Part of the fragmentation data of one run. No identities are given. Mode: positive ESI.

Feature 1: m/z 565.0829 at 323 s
59.0612 : 3
89.0602 : 11
116.9681 : 64
118.9836 : 3
133.0857 : 5
134.9781 : 3
137.0455 : 5
159.0146 : 3
184.8555 : 3
195.0358 : 100
196.0395 : 3
268.9489 : 6
310.9973 : 5
329.0065 : 11
353.0434 : 3
371.0537 : 73
372.0559 : 4
547.3320 : 4

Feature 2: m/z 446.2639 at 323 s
59.0611 : 11
60.0815 : 12
71.0860 : 3
85.1016 : 4
149.0231 : 22
167.0336 : 4
170.0423 : 3
378.2603 : 4
410.2870 : 100
411.2902 : 9
446.2637 : 85

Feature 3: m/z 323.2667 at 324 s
62.9825 : 3
67.0547 : 4
71.0865 : 3
81.0704 : 5
83.0221 : 100
83.0861 : 3
84.9334 : 3
92.0211 : 6
95.0856 : 3
120.9208 : 3
121.1011 : 4
240.2683 : 25
263.2350 : 15
283.2737 : 5
293.7166 : 3
323.2669 : 40

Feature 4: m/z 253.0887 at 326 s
59.0611 : 100
108.9267 : 30
116.9681 : 46
126.9373 : 4
132.9631 : 8
150.9554 : 4
168.9836 : 18
193.0023 : 4
195.0360 : 41

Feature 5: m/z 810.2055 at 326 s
184.0728 : 14
498.1505 : 15
557.1630 : 36
558.1681 : 7
616.1756 : 100
617.1802 : 14
810.2051 : 2

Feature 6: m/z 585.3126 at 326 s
116.9681 : 71
134.9782 : 2
152.9889 : 2
195.0359 : 100
196.0396 : 3
299.1385 : 30
300.1425 : 3
541.3796 : 2

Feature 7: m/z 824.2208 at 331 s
70.0217 : 3
92.0231 : 5
184.0731 : 15
498.1487 : 14
557.1627 : 20
571.1818 : 15
630.1912 : 100
631.1970 : 13
824.2096 : 3

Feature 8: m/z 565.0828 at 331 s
59.0610 : 3
89.0602 : 9
104.1072 : 2
116.9681 : 62
118.9837 : 4
133.0860 : 4
134.9787 : 2
159.0146 : 3
184.0735 : 4
184.8557 : 4
195.0359 : 100
196.0392 : 3
268.9492 : 7
310.9973 : 6
329.0070 : 10
353.0432 : 3
371.0536 : 66
372.0574 : 4

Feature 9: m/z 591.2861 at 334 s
59.0611 : 3
73.9510 : 2
81.0708 : 3
83.0861 : 2
133.0648 : 4
143.8369 : 2
159.0274 : 100
170.8832 : 3
177.0905 : 9
217.0176 : 71
236.7694 : 2
251.7265 : 2
289.3287 : 3
296.7602 : 2
310.1661 : 2
313.8424 : 2
320.7737 : 3
397.2571 : 44

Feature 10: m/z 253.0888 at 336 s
59.0611 : 100
108.9267 : 34
116.9681 : 46
126.9370 : 5
132.9628 : 12
150.9556 : 2
168.9838 : 20
195.0359 : 45
211.0304 : 3

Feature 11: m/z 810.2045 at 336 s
92.0212 : 3
184.0732 : 15
296.8328 : 2
396.0955 : 2
498.1497 : 15
557.1619 : 32
558.1627 : 3
616.1751 : 100
617.1781 : 16
810.1993 : 3

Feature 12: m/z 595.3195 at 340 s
59.0610 : 3
116.9681 : 66
134.9784 : 2
195.0359 : 100
196.0398 : 2
287.2363 : 3
292.2010 : 10

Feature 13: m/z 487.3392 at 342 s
59.0613 : 6
81.0703 : 5
92.0229 : 3
95.0859 : 4
181.0097 : 7
189.0884 : 19
207.0988 : 3
245.1510 : 4
263.1615 : 3
303.2292 : 6
321.2394 : 100
322.2444 : 7
443.3067 : 2
445.2616 : 4
487.3332 : 29

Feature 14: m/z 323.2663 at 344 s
57.0706 : 2
62.9825 : 18
69.0703 : 8
71.0859 : 2
72.0814 : 2
81.0703 : 3
83.0221 : 100
83.0860 : 4
92.0232 : 2
95.0860 : 4
97.1015 : 3
121.1008 : 3
135.1612 : 3
184.2034 : 2
240.2674 : 20
243.1026 : 2
263.2345 : 18
282.2796 : 26
283.2753 : 4
323.2661 : 53

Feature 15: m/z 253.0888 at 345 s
59.0611 : 100
108.9268 : 7
116.9681 : 35
132.9626 : 3
168.9839 : 5
195.0359 : 45

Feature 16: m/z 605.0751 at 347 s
116.9681 : 5
184.0733 : 10
195.0359 : 5
217.0176 : 100
237.0827 : 4
368.4243 : 37
369.4269 : 12
411.0439 : 7

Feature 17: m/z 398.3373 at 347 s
71.0861 : 2
81.0703 : 3
92.0215 : 7
95.0858 : 2
104.0709 : 52
128.0820 : 3
146.0921 : 100
217.0173 : 3
398.3367 : 73

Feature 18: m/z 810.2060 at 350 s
86.0965 : 2
92.0238 : 8
164.1015 : 2
171.7966 : 2
184.0731 : 24
228.0510 : 2
404.9185 : 3
498.1491 : 13
557.1625 : 33
558.1631 : 4
615.4527 : 4
616.1768 : 100
616.4596 : 4
617.1837 : 16
786.6846 : 3
810.2060 : 5

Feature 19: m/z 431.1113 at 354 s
67.0549 : 2
69.0706 : 2
81.0704 : 2
83.0860 : 2
85.0652 : 3
90.9770 : 3
92.0220 : 11
95.0857 : 3
97.1014 : 2
104.0162 : 3
109.1012 : 2
116.9681 : 100
120.0809 : 31
121.0835 : 3
134.9793 : 4
152.9894 : 4
166.0858 : 30
195.0360 : 95
237.0826 : 86
297.2777 : 5
353.2542 : 2

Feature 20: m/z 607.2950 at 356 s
51.9427 : 2
59.0610 : 4
66.0965 : 2
89.0602 : 6
90.0553 : 3
92.0234 : 11
103.0246 : 2
116.9683 : 6
132.0769 : 16
195.0362 : 4
217.0177 : 100
218.0223 : 3
301.1407 : 5
326.1623 : 4
337.3826 : 2
382.3970 : 3
412.3523 : 14
413.2663 : 65
413.3526 : 5
562.3739 : 5
582.7863 : 3
583.4829 : 3

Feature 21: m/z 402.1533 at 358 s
59.0613 : 15
70.0533 : 15
83.0608 : 11
92.0212 : 10
105.0704 : 4
108.0808 : 3
119.0159 : 3
173.0208 : 11
188.0683 : 3
198.0529 : 3
200.0677 : 4
212.0682 : 3
216.0624 : 8
229.0960 : 3
241.0938 : 15
257.0892 : 3
262.0831 : 3
267.0733 : 3
303.1108 : 3
374.1470 : 100
375.1513 : 4
402.1513 : 20

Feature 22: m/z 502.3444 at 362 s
57.0707 : 3
133.0648 : 2
177.0905 : 3
289.0984 : 16
345.1608 : 41
346.1641 : 3
401.2234 : 100
402.2269 : 10
457.2861 : 65
458.2893 : 8
502.3446 : 8

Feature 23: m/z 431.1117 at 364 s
69.0707 : 3
81.0704 : 2
95.0860 : 3
116.9681 : 100
134.9783 : 9
152.9888 : 3
195.0359 : 81
237.0826 : 69
413.3387 : 4

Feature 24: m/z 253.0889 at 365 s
59.0612 : 100
108.9268 : 36
116.9681 : 54
126.9370 : 6
132.9629 : 11
150.9561 : 2
168.9840 : 23
195.0360 : 44
211.0317 : 2

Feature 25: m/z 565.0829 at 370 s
89.0601 : 8
116.9681 : 57
118.9836 : 3
133.0861 : 4
134.9783 : 2
159.0147 : 3
184.8561 : 4
195.0359 : 100
196.0393 : 2
268.9489 : 7
310.9967 : 6
329.0067 : 10
353.0440 : 3
371.0538 : 77
372.0572 : 3
547.3303 : 2

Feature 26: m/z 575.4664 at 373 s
55.0549 : 12
67.0549 : 80
69.0705 : 39
81.0704 : 100
83.0858 : 12
93.0703 : 35
95.0860 : 90
97.1014 : 12
107.0857 : 16
109.1014 : 40
119.0856 : 15
121.1013 : 32
134.9816 : 29
139.1116 : 17
147.1169 : 13
195.0362 : 12
203.1269 : 14
236.0298 : 26
279.2317 : 42
461.3619 : 26
475.2816 : 13
557.4567 : 65

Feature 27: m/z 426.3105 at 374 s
85.1017 : 2
217.0180 : 2
376.3182 : 7
390.3335 : 100
391.3363 : 11
426.3104 : 41

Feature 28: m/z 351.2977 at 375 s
83.0221 : 100
123.0241 : 4
138.0712 : 3
191.0972 : 3
212.0860 : 4
253.1122 : 3
268.3004 : 9
281.1327 : 5
291.2657 : 17
324.1504 : 30
351.2975 : 73

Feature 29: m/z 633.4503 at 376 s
56.9918 : 4
57.0707 : 19
69.1017 : 4
81.0706 : 4
87.9292 : 4
94.0585 : 4
116.9680 : 4
195.0358 : 9
217.0184 : 5
242.1054 : 19
243.0891 : 8
252.0907 : 4
326.1622 : 100
359.7461 : 4
378.1553 : 4
440.3077 : 7
504.3315 : 6
531.0350 : 4
588.3904 : 48
633.4510 : 24

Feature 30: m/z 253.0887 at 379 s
59.0611 : 100
92.0206 : 3
108.9267 : 35
116.9680 : 49
126.9371 : 6
132.9629 : 9
150.9554 : 3
168.9837 : 20
195.0358 : 38

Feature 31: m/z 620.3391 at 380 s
92.0202 : 4
217.0182 : 6
376.3174 : 8
390.3335 : 100
391.3359 : 14
426.3100 : 92
427.3120 : 11

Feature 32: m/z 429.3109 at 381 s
376.3178 : 6
377.3225 : 5
390.3336 : 100
391.3371 : 53
392.3398 : 14
393.3442 : 2
429.3109 : 25

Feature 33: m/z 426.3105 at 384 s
376.3180 : 9
390.3336 : 100
391.3358 : 11
426.3102 : 41

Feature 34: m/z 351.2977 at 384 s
58.0658 : 3
69.0706 : 4
70.0531 : 4
83.0221 : 100
92.0239 : 5
105.0706 : 4
109.0449 : 7
123.0238 : 10
138.0706 : 5
148.0556 : 3
150.0717 : 4
162.0707 : 3
171.1196 : 9
179.0979 : 7
191.0979 : 4
212.0872 : 10
253.1131 : 7
268.2987 : 19
281.1324 : 10
291.2646 : 22
324.1497 : 66
351.2970 : 70

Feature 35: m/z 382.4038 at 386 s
57.0707 : 2
58.0659 : 96
81.0702 : 2
92.0220 : 2
95.0856 : 2
324.3618 : 88
325.3643 : 9
382.4026 : 100

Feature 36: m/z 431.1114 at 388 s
81.0705 : 4
85.0654 : 2
90.9768 : 2
92.0187 : 2
92.0237 : 3
116.9680 : 100
134.9785 : 9
174.1489 : 6
192.0088 : 2
195.0359 : 73
237.0825 : 68
238.0865 : 3
268.2978 : 2
412.3412 : 2

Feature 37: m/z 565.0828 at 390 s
89.0601 : 6
116.9681 : 56
118.9835 : 3
133.0857 : 2
134.9784 : 3
159.0146 : 2
184.8551 : 2
195.0359 : 100
196.0396 : 2
268.9491 : 6
310.9963 : 5
329.0065 : 8
353.0432 : 2
371.0537 : 59
372.0591 : 2
547.3311 : 2

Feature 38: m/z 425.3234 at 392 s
71.0860 : 8
81.0705 : 7
149.9646 : 6
220.9313 : 7
390.3310 : 13
425.3220 : 100

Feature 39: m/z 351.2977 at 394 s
58.0658 : 3
83.0221 : 100
83.0607 : 6
105.0699 : 4
109.0453 : 5
123.0242 : 6
133.1041 : 2
138.0712 : 3
150.0713 : 6
162.0712 : 3
171.1194 : 3
179.0975 : 3
191.0975 : 7
212.0864 : 6
253.1138 : 5
266.1088 : 3
268.2996 : 17
281.1313 : 7
291.2658 : 19
311.3050 : 2
324.1498 : 50
351.2975 : 57

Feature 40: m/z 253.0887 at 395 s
59.0611 : 100
108.9267 : 37
116.9681 : 44
126.9371 : 8
132.9628 : 10
150.9557 : 4
168.9837 : 27
193.0033 : 4
195.0359 : 52
211.0311 : 2

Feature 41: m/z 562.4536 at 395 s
116.9681 : 100
134.9783 : 10
152.9890 : 5
195.0359 : 97
237.0826 : 86
237.1070 : 2
326.3774 : 30
327.3817 : 4
368.4272 : 7

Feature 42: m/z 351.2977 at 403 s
83.0221 : 100
268.2993 : 5
281.1312 : 2
291.2656 : 17
324.1501 : 11
351.2972 : 59

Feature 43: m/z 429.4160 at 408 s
58.0658 : 6
59.0611 : 100
92.0194 : 2
116.9679 : 6
195.0358 : 6
352.3936 : 12
353.3954 : 7
371.0543 : 4
429.4120 : 6

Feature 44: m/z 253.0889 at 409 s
59.0611 : 100
108.9267 : 8
116.9681 : 41
132.9634 : 2
168.9837 : 6
195.0359 : 45

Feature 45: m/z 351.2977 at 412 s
83.0221 : 100
268.2988 : 6
291.2653 : 21
324.1505 : 7
351.2975 : 56

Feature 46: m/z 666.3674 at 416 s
57.0707 : 14
69.0353 : 4
83.0496 : 5
147.1167 : 13
159.0804 : 4
215.1423 : 4
223.0515 : 29
241.0617 : 4
244.9969 : 6
271.2044 : 7
279.1142 : 13
321.0296 : 3
335.1772 : 5
377.0895 : 3
397.0585 : 4
433.1536 : 13
453.1219 : 9
509.1849 : 16
565.2460 : 7
621.3098 : 100
622.3131 : 14
666.3677 : 19

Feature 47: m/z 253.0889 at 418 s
59.0612 : 100
108.9268 : 6
116.9681 : 41
126.9376 : 2
168.9837 : 5
195.0360 : 40

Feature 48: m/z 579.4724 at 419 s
59.0612 : 100
92.0191 : 3

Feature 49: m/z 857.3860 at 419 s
104.0710 : 2
116.9681 : 100
134.9784 : 9
152.9893 : 4
184.0733 : 11
195.0359 : 94
196.0394 : 2
236.1673 : 4
237.0826 : 76
238.0854 : 2

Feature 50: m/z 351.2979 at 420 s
83.0221 : 100
268.2985 : 7
291.2650 : 18
311.3068 : 2
324.1498 : 9
351.2976 : 65

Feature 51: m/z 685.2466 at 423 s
317.0361 : 5
333.0668 : 4
351.0774 : 4
643.2917 : 100
644.2951 : 54
645.3016 : 5
685.2461 : 21

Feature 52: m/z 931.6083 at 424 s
69.0350 : 5
69.0705 : 3
83.0497 : 4
83.0860 : 3
147.1167 : 9
159.0802 : 4
215.1428 : 6
223.0515 : 32
241.0621 : 5
244.9970 : 4
268.2994 : 54
269.3028 : 3
271.2051 : 8
279.1141 : 14
311.3053 : 12
335.1771 : 5
433.1534 : 9
453.1224 : 10
509.1850 : 20
565.2476 : 9
621.3099 : 100
622.3134 : 13

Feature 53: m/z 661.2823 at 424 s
57.0706 : 14
81.0706 : 3
88.0680 : 3
92.0197 : 11
159.0789 : 3
175.0153 : 3
195.0375 : 5
196.1423 : 3
205.0403 : 3
215.1433 : 5
223.0514 : 55
241.0627 : 12
271.2057 : 12
279.1145 : 24
335.1769 : 12
337.9452 : 3
453.1216 : 19
509.1844 : 35
565.2458 : 20
621.3095 : 48
640.8577 : 3
661.2812 : 100

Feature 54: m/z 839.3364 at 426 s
92.0200 : 3
165.0309 : 8
184.0729 : 8
217.0178 : 41
293.1270 : 3
353.1866 : 4
644.2933 : 4
645.3074 : 100
646.3105 : 14

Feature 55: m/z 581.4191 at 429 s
57.0706 : 7
59.0611 : 2
159.0315 : 3
242.1052 : 11
243.0890 : 11
252.0886 : 4
326.1625 : 34
327.1657 : 2
546.3806 : 2
564.3922 : 100
565.3966 : 12

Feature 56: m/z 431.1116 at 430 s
56.0504 : 13
57.0705 : 3
58.0658 : 3
59.0612 : 13
60.0816 : 7
61.0114 : 4
71.0862 : 2
95.0859 : 3
104.0532 : 56
116.9681 : 100
133.0317 : 27
134.9785 : 8
150.0582 : 61
151.0614 : 3
152.9888 : 3
195.0358 : 80
237.0825 : 60
238.0861 : 3
268.3003 : 4
311.3031 : 2
333.6830 : 2
382.3311 : 9

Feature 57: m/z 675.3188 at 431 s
75.0359 : 3
86.0121 : 2
91.9672 : 2
92.0236 : 8
111.0920 : 3
116.9682 : 9
165.0315 : 13
184.0734 : 3
195.0351 : 14
323.1401 : 4
325.7051 : 2
353.1872 : 2
505.1704 : 3
616.1766 : 3
675.3184 : 100

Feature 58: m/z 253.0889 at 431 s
59.0612 : 100
90.9167 : 2
92.0200 : 3
108.9269 : 29
116.9682 : 48
126.9373 : 6
132.9629 : 10
168.9839 : 21
195.0361 : 40
211.0308 : 3

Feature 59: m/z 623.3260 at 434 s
55.0550 : 2
57.0707 : 17
59.0611 : 17
75.0000 : 5
83.0496 : 44
117.0101 : 100
147.0205 : 12
147.0801 : 8
147.1164 : 8
159.0201 : 18
165.0306 : 17
211.0520 : 8
215.0835 : 7
223.0516 : 5
229.0025 : 6
331.0865 : 4
353.1863 : 6
361.0960 : 16
387.1499 : 5
417.1585 : 55
564.3893 : 6
623.3251 : 48

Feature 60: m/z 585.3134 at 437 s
58.0660 : 9
73.0290 : 3
116.9682 : 77
140.1433 : 7
195.0360 : 100
196.0399 : 3

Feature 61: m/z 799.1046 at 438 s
184.0734 : 10
217.0178 : 100
411.0461 : 27

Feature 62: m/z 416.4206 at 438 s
59.0611 : 5
69.0708 : 4
71.0643 : 3
71.0861 : 4
72.9493 : 3
81.0703 : 4
85.1018 : 3
89.0599 : 5
119.0855 : 16
163.9269 : 4
178.9767 : 3
268.2993 : 100
269.3024 : 7
311.3056 : 46
312.3058 : 4

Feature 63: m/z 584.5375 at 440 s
57.0706 : 2
58.0659 : 35
64.9493 : 4
73.0292 : 2
89.0602 : 2
92.0195 : 3
116.9682 : 45
134.9783 : 2
140.1431 : 19
195.0360 : 75
209.1510 : 2
333.2766 : 8
348.2874 : 2
359.2921 : 4
445.3994 : 9
471.4159 : 2
472.4127 : 12
584.5367 : 100

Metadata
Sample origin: Homo sapiens
Instrument: Q-Exactive MS
Study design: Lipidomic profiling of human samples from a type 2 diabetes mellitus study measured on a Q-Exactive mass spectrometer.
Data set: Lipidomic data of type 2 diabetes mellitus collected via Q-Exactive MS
